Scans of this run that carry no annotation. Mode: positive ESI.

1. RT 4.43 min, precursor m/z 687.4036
+++ (50-100%): 687.4041
++ (10-50%): 89.0590	588.3410	684.3881	684.9012	685.3864	685.4254
+ (0-10%): 133.0830	177.1092	199.1326	200.1340	215.1289	222.1406	239.1688	277.2118	278.2177	321.2415	334.1770	339.2478	369.2036	520.2915	588.8414	589.3481	596.3267	608.3565	608.8618	618.8362	637.3666	653.2657	658.4072	658.9041	667.4086	669.3747	685.3163	685.8546

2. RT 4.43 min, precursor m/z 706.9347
+++ (50-100%): 133.0825	199.1331	239.1636
++ (10-50%): 89.0568	143.1060	163.0454	177.1152	178.1257	184.0731	215.1282	233.0693	277.0931	277.2165	293.2130	303.1834	321.2434	397.2286	481.2814	529.2581	596.8914	610.3538	630.3710	630.8763	635.3631	669.3710	670.8944	680.9275	703.3638	703.4177	704.3301	704.3683	705.3785	705.4199

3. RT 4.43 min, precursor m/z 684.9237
+++ (50-100%): 199.1341	239.1638	682.9611
++ (10-50%): 87.0416	89.0580	121.1039	131.0694	133.0835	135.1181	157.0852	177.1128	215.1292	221.1399	240.1722	277.2139	301.1688	302.6795	365.2123	555.2823	586.8641	588.8491	594.3869	614.8835	637.4017	658.4055	659.3898	659.8381	665.4229	666.3724	667.4875	680.4054	681.3370	682.3427	682.3877	683.3364	683.3749

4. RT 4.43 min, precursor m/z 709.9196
+++ (50-100%): 709.9190
++ (10-50%): 199.1365	239.1673	321.2447	706.4132	706.9198	707.4160
+ (0-10%): 89.0591	109.0995	125.0932	133.0839	134.0896	152.0696	165.1293	177.1124	183.0977	189.0435	192.0184	215.1278	251.0772	329.1946	339.2456	347.1450	403.2122	409.1709	507.2581	595.3370	610.3560	610.8497	630.3809	680.4211	707.3613	707.8820	707.9254	707.9513	708.4022

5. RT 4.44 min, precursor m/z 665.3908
+++ (50-100%): 665.3900
++ (10-50%): 133.0840	662.3841	662.8884	663.3855	663.4231	663.8894
+ (0-10%): 89.0616	93.0701	125.0988	149.1310	152.1142	163.1107	171.1041	177.1086	188.0989	197.1139	199.1367	200.1368	215.1273	216.1212	239.1637	240.1661	277.2174	321.2425	339.2541	377.1508	415.2364	523.2798	566.3257	625.3629	645.3937	646.3980	663.3368

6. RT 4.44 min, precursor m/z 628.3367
+++ (50-100%): 628.3335
++ (10-50%): 199.1344	201.1138	215.1291	227.1308	625.3261	625.8503	626.3516
+ (0-10%): 81.0706	83.0830	87.0415	89.0585	101.0567	133.0841	134.0931	144.0816	175.1013	177.1102	183.1023	185.1164	239.1635	245.1377	247.1329	251.0872	289.1607	294.2156	303.1727	365.1390	437.2258	459.1966	471.2696	520.2885	530.2954	540.7858	608.3463	616.8517

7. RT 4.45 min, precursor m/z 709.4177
+++ (50-100%): 709.4129
++ (10-50%): 199.1329	610.3570	706.4094	706.9240	707.4215
+ (0-10%): 89.0589	97.1021	133.0865	184.0973	201.1107	239.1696	240.1697	251.0759	277.0935	319.2233	321.2458	339.2506	340.1816	361.2230	375.1547	384.2014	387.2136	520.7983	610.8579	619.3308	625.3270	630.3485	669.3742	673.3792	677.7369	680.4095	680.9179	692.3060	695.9727	703.4236

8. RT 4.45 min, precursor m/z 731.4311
+++ (50-100%): 731.4290
++ (10-50%): 89.0583	133.0850	728.4106	728.9427	729.4016	729.4420	729.9206
+ (0-10%): 119.0853	219.1216	221.1280	227.1270	239.1633	271.1556	276.1633	277.2150	321.1168	321.2434	339.2547	369.1294	371.2242	383.2251	385.1823	405.2260	481.5799	505.2464	615.3561	632.3655	652.3812	690.0246	702.4255	702.9297	712.3947	724.4344	724.9457	728.8171

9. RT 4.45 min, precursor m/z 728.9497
+++ (50-100%): 133.0904	728.9517
++ (10-50%): 81.0683	85.0657	89.0602	117.0669	130.0165	147.1148	187.1367	199.1332	215.0705	239.1669	254.0622	257.1274	277.2128	321.2460	339.2530	419.2426	425.1731	518.2398	542.7957	606.2543	632.3666	632.8899	640.3716	652.3882	691.1434	699.9643	701.9354	702.4813	718.3793	724.3868	726.3523	726.4275	727.3362	727.4057

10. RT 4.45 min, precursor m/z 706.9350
+++ (50-100%): 133.0845	239.1632	677.9334	703.3681	704.4168	705.4062
++ (10-50%): 137.1346	199.1333	221.1330	223.1379	231.1256	288.1820	324.1925	333.2001	335.2345	396.8867	419.2784	440.1618	522.2974	597.3331	610.3674	619.8607	629.4080	631.3273	635.3759	641.3871	670.4224	671.4229	688.3901	703.4106	704.3314	704.9188	705.3124

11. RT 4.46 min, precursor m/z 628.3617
+++ (50-100%): 201.1123	215.1294
++ (10-50%): 89.0556	113.1003	125.0942	131.0881	133.0833	133.1008	153.0933	177.0508	177.1111	185.0959	199.1301	221.1391	227.1224	249.0417	251.0770	257.1764	259.1518	289.1700	303.1816	436.2731	534.8031	541.3275	570.3204	608.8387	609.8110	615.2623	617.8448	625.0380	625.3027	625.3442	625.8271	625.8619	626.3499	626.8401

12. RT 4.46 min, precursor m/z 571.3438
+++ (50-100%): 571.3419
++ (10-50%): 133.0888	569.2499
+ (0-10%): 89.0588	95.0463	121.0741	125.0892	130.1209	153.0915	170.1236	177.1103	185.1322	187.1351	202.1178	215.1269	227.1282	239.0614	265.1478	267.1599	269.1503	281.0519	341.2079	374.0856	387.3030	414.2177	432.1938	443.2217	471.2582	477.2388	478.7043	483.7961	551.2689	557.3052	559.7712	568.3019	569.3171

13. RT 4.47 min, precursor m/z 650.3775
+++ (50-100%): 215.1263
++ (10-50%): 89.0569	90.0626	121.0752	125.0974	133.0840	177.1127	185.1101	197.1163	197.1375	201.1132	245.1400	259.1548	278.9773	294.1631	321.2428	333.2312	398.2494	421.2384	467.2640	556.3195	577.3118	630.8536	632.3557	633.3303	639.3153	639.3535	641.3890	647.3604	647.8668	648.3468	648.8626
+ (0-10%): 258.1596	339.1976	389.2333

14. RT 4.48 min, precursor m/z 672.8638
+++ (50-100%): 201.1125	215.1255	669.8681	672.8736
++ (10-50%): 89.0622	117.0541	133.0825	177.1120	184.0703	187.1340	195.1221	199.1354	233.0698	265.1025	283.1890	333.1980	343.1599	346.2094	349.1986	354.1751	377.2222	387.1967	400.1549	426.2206	433.2464	468.2673	507.7099	549.2152	565.3284	571.2450	621.3211	652.3683	669.3760	670.3091	670.3562	671.3435

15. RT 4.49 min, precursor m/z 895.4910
+++ (50-100%): 895.4929
+ (0-10%): 89.0593	125.0332	125.0912	155.1117	169.1229	216.1261	229.1425	233.0618	259.1567	269.1716	447.1476	473.2609	473.3241	476.3813	511.1305	513.3112	526.2859	526.7516	599.2029	604.7263	604.8030	623.2573	634.7938	646.1954	740.0236	773.2652	865.4728	889.5216	891.4399	891.5436	892.5399	892.9590	893.4339	893.4901	893.5230

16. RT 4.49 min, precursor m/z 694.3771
+++ (50-100%): 691.3834	691.8970	694.3807
++ (10-50%): 131.0710	133.0886	201.1137	209.1202	215.1280	241.1454	245.1416	277.0994	289.1659	314.1597	505.2784	674.8515	692.3868
+ (0-10%): 124.1246	126.1117	175.0976	177.1157	189.0502	199.1372	233.0764	277.2160	299.1701	303.1787	305.1544	342.2009	413.0742	462.2393	479.7434	555.3307	613.3567	627.3608	673.3954	674.3957

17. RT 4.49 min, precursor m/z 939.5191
+++ (50-100%): 939.5197
+ (0-10%): 145.0837	151.1138	167.9361	169.1226	203.0760	215.1274	216.1310	233.0665	254.2212	259.1494	293.1648	369.1837	437.2501	472.7684	507.2581	509.1185	521.2715	560.2719	657.1724	674.8245	703.2930	714.6453	723.4304	751.4163	752.4251	780.6068	837.3900	892.1023	935.5386	935.5814	936.4723	936.5663	937.4805	937.5218	937.5693

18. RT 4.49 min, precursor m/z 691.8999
+++ (50-100%): 89.0573	215.1291
++ (10-50%): 114.0668	133.0848	191.1278	200.1431	201.1152	216.1295	229.1461	235.1258	241.1490	245.1382	259.1531	273.1606	313.1499	327.2070	349.1971	369.1867	372.2154	377.2112	381.1314	431.1988	436.2796	442.2406	445.7757	493.2856	505.2766	517.2841	656.8986	666.1555	682.3744	688.0458	688.3984	688.8592	689.4220	690.3544

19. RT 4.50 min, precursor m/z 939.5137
+++ (50-100%): 939.5155
+ (0-10%): 117.0951	133.0820	163.0482	205.0870	215.1251	216.1279	235.0607	262.1010	301.0953	303.1799	304.1887	306.1962	366.9827	397.1516	401.0591	569.7833	573.3148	629.2870	639.1711	645.8015	703.2829	751.4083	769.4160	906.2281	922.0378	926.0562	934.5920	935.4601	935.5587	936.5264	936.5844	937.0066	937.4384	937.5257	937.5779

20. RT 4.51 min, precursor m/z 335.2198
+++ (50-100%): 335.2241
++ (10-50%): 95.0844	119.0819	193.1236	211.0938	214.1351	227.1899	285.1545	318.1824
+ (0-10%): 114.1143	121.0270	123.0414	123.0786	154.0459	168.0707	173.1049	177.1283	185.0934	193.0895	194.1261	197.1171	211.1136	215.1398	216.1232	217.0775	222.0080	223.1492	233.0384	248.1568	251.1770	270.1553	275.1317	280.2458	289.2194	315.1968	328.0507

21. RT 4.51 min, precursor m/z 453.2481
+++ (50-100%): 453.2463
++ (10-50%): 209.1182	209.1548	261.1451	265.1394	433.2997	451.2202	451.2677
+ (0-10%): 130.8738	133.1016	136.0718	137.0994	141.0683	155.1069	157.1257	171.0661	173.0980	189.1189	215.1185	221.1156	228.0981	242.9916	267.1217	301.9812	303.2068	337.1830	365.1662	376.2461	387.0760	399.2569	436.3325	437.2996	438.2150	443.7900	450.2309	451.3257

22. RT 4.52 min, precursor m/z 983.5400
+++ (50-100%): 983.5411
+ (0-10%): 215.1202	216.0720	216.1301	245.0714	259.1547	267.1306	269.1201	271.1588	303.1772	318.9272	386.0551	411.8804	426.0947	483.2631	511.2299	511.2984	515.5613	529.3527	563.3488	618.3525	633.2501	638.2620	664.3367	664.8120	682.6728	685.3411	795.4368	796.4506	907.4919	919.8427	979.5839	980.4982	980.5711	981.5258	981.5754

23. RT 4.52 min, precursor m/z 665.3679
+++ (50-100%): 663.3575	665.3759
++ (10-50%): 133.0869	145.0872	171.1001	187.1319	192.1257	215.1284	646.3929	654.3831	662.3682	662.8708
+ (0-10%): 97.1036	99.0461	183.1380	188.1395	189.1104	199.1344	220.1342	221.1376	233.0674	241.1394	269.1558	293.0634	295.1490	301.1734	349.2138	402.2136	534.2702	627.3613	629.3513	649.3993	656.8945	661.4037	661.8370	663.7012

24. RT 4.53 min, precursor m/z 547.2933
+++ (50-100%): 547.2917
++ (10-50%): 177.1112	215.1279	544.2795	544.7831	545.2972
+ (0-10%): 89.0575	97.1053	121.0745	121.0987	123.0811	125.0956	133.0869	171.1016	172.1082	189.1105	199.1324	201.1521	209.1246	216.1325	259.1534	271.1568	277.1031	303.1774	309.1678	387.1907	387.2285	415.2309	479.2777	526.3033	527.2905	528.2916	535.7838	544.3223	545.3829	545.7830

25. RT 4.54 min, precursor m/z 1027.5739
+++ (50-100%): 1027.5681
+ (0-10%): 89.0564	101.0595	113.0680	133.0823	151.1096	215.1270	231.1184	243.1563	284.1666	303.1763	355.1275	382.9853	388.6546	425.1273	517.6771	521.3167	529.3428	587.1483	589.3049	610.4166	622.0009	635.1251	646.3198	663.3991	694.2786	720.3629	830.2466	837.6313	839.4702	992.3938	1022.6310	1023.6184	1024.6007	1025.5675	1025.6432

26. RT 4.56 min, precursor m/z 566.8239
+++ (50-100%): 215.1279
++ (10-50%): 89.0583	171.1032	199.1337	216.1342	259.1497	549.3134	563.3834	565.3015
+ (0-10%): 125.1036	133.0865	141.0872	177.1125	187.1160	189.1103	197.1154	201.1509	205.1600	241.1456	272.1620	277.1678	303.1818	322.2085	385.3041	391.2364	475.2726	491.2908	496.2715	533.3096	547.8224	549.8088	551.3198	564.3395	564.3730

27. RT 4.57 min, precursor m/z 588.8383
+++ (50-100%): 215.1289
++ (10-50%): 125.0946	133.0850	171.1019	189.1144	216.1305	259.1537	435.2676	486.2754	558.0186	569.3286	571.8171	585.3307
+ (0-10%): 97.1001	107.0836	197.1223	199.1339	245.1476	277.1806	297.0891	309.2077	347.2140	429.2249	431.2342	483.7977	493.8049	518.2874	571.3256	586.0407	586.3704

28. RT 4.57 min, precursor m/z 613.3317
+++ (50-100%): 613.3305
++ (10-50%): 215.1297	610.3231	610.8275	611.3379
+ (0-10%): 89.0586	97.0987	125.0964	133.0845	171.1043	177.1116	189.1131	197.1179	199.1376	216.1314	259.1533	271.1560	279.1494	321.1266	323.1801	345.1886	367.1965	496.7779	508.2914	508.7803	571.8244	577.3282	584.3199	584.8248	593.3334	593.8325	601.3619	601.8361	602.3361	602.8438	603.3412

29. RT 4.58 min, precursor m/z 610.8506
+++ (50-100%): 215.1289
++ (10-50%): 97.1017	125.0965	199.1366	259.1513	508.7895	593.8389	609.3279	610.8464
+ (0-10%): 83.0821	89.0568	133.0853	171.1020	189.0459	189.1127	201.1109	233.0642	261.0415	265.1652	269.1345	303.1783	304.1844	327.1975	391.2288	508.2866	517.7905	523.2969	537.2794	563.3179	593.3352	594.3453	608.2764	608.3441	608.3815	608.8816

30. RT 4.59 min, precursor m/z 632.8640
+++ (50-100%): 215.1271
++ (10-50%): 89.0574	216.1304	227.1307	259.1550	615.3462	615.8442	630.8885	631.3494	632.8632
+ (0-10%): 97.0954	121.0682	125.0981	127.0738	133.0837	133.0966	171.1024	177.1126	197.1167	199.1299	295.1741	301.1671	347.2064	389.2233	391.2320	452.2351	473.2430	490.2869	530.3108	612.8697	624.3546	624.8589	629.3295	629.7988	629.8477	630.3270

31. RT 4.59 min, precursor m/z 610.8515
+++ (50-100%): 215.1277
++ (10-50%): 89.0568	121.0759	125.0969	133.0851	177.1140	189.1090	347.2050	593.3288	610.8470
+ (0-10%): 153.0897	171.0964	197.1130	199.1308	213.1123	216.1319	233.0681	244.1373	245.1310	259.1561	303.1815	323.1775	337.2187	435.2537	508.2855	541.2637	559.3376	584.8293	595.3487	607.2958	607.3461	607.7879	607.8397	608.3297	609.2676	609.3376

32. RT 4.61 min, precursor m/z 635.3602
+++ (50-100%): 215.1280
++ (10-50%): 216.1280	632.3347	632.8649	633.3671
+ (0-10%): 89.0575	95.0853	97.0991	121.0752	125.0972	133.0862	171.0988	177.1122	189.1126	197.1167	199.1304	201.1045	239.1653	245.1380	250.0451	259.1533	293.2101	303.1838	303.2404	347.2089	391.2513	392.2402	475.2435	485.2841	530.3021	537.2757	587.3244	615.3454	633.4431	633.8401

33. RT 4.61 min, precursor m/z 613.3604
+++ (50-100%): 215.1295
++ (10-50%): 125.0929	133.0861	163.1143	171.1026	187.1213	197.1146	216.1300	221.1414	227.1317	259.1554	261.0395	267.1658	298.1551	610.2920	610.3264	610.8200	611.3317
+ (0-10%): 99.0378	137.0782	157.0922	177.0701	177.1166	189.1172	196.1099	211.1344	239.1889	283.1516	294.1768	303.1786	347.1979	348.2063	415.2216	519.8193	575.3154	592.3191

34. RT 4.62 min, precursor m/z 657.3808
+++ (50-100%): 215.1289
++ (10-50%): 89.0570	133.0838	171.1023	259.1575	303.1835	638.3650	654.3421	654.8632	655.3583
+ (0-10%): 125.0949	145.0851	177.1120	189.1074	197.1172	199.1348	216.1326	229.1424	231.1227	240.1455	245.1497	259.0867	284.1725	319.1693	321.2554	325.0937	347.2086	349.1843	365.2069	397.2376	628.3588	637.3557	637.8599	655.2626	655.8719

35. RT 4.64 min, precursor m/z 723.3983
+++ (50-100%): 215.1274	723.3953
++ (10-50%): 133.0831	720.9164	721.4080
+ (0-10%): 89.0607	97.0990	121.0721	125.0946	197.1185	199.1314	216.1274	259.1551	273.1474	279.2036	303.1660	323.1842	363.2117	391.2260	433.2461	435.2578	437.5338	559.3138	569.3568	595.8524	611.3452	613.3386	704.3690	704.4613	712.4050	712.9207	713.8985	719.8986	720.4207	720.4745	721.4708

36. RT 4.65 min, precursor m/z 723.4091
+++ (50-100%): 215.1290
++ (10-50%): 89.0560	177.1113	199.1321	216.1329	391.2332	703.8884	719.3595	720.3859	720.4684	720.9215	721.3386	721.4150
+ (0-10%): 133.0873	169.1230	184.0738	187.1121	207.0606	259.1591	284.1764	303.1801	333.2004	364.1284	435.2552	519.3031	531.2673	694.4109	695.3875	698.4143	701.3840	703.4063	703.4462	714.4300	719.4083	719.9161	721.8563

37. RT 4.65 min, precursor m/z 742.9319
+++ (50-100%): 215.1281
++ (10-50%): 121.0760	133.0843	177.1149	393.1821	679.2563	723.4301	725.4056	734.9258	739.3593	739.4160	740.3547	740.4034	740.9547	741.3771
+ (0-10%): 89.0574	184.0751	216.1317	221.0833	241.1357	243.1243	249.1624	277.2184	289.1823	290.1446	303.1706	309.1674	347.2022	567.3341	593.1265	632.3512	666.4156	704.8878	705.3976	706.2612	722.4030

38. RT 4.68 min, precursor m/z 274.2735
+++ (50-100%): 274.2746
++ (10-50%): 212.2397
+ (0-10%): 93.0571	102.0907	117.0713	133.0988	153.0915	158.9802	172.1125	177.0829	187.0789	190.9612	204.9580	205.1208	208.1357	213.2442	215.0189	219.1586	221.0445	229.0187	237.1823	251.1269	255.2000	256.2568

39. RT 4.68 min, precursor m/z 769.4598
+++ (50-100%): 769.4543
++ (10-50%): 215.1264	765.9105	767.4279	767.9268
+ (0-10%): 121.0759	133.0879	151.0104	159.1184	245.1480	249.1134	259.0820	259.1665	265.1508	277.1037	305.1705	316.2902	325.1980	377.2151	404.1404	425.6563	489.2509	596.3172	597.2853	611.8329	623.2780	625.3375	626.8470	629.7118	689.8825	711.9073	754.4354	765.4132	765.4599	766.4603	766.9423

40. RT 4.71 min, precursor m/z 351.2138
+++ (50-100%): 351.2119
++ (10-50%): 349.1917
+ (0-10%): 124.1111	134.1018	138.0532	153.0957	157.9732	161.0725	183.0070	183.0756	183.1042	192.0947	203.1397	207.0992	213.0462	227.1143	241.0887	249.0898	251.0137	251.9183	252.9390	261.1558	265.1958	269.0623	274.1383	275.1024	280.1328	290.1345	304.7022	312.1078	313.1778	325.1636	336.1827	343.1082	349.1384	349.2450
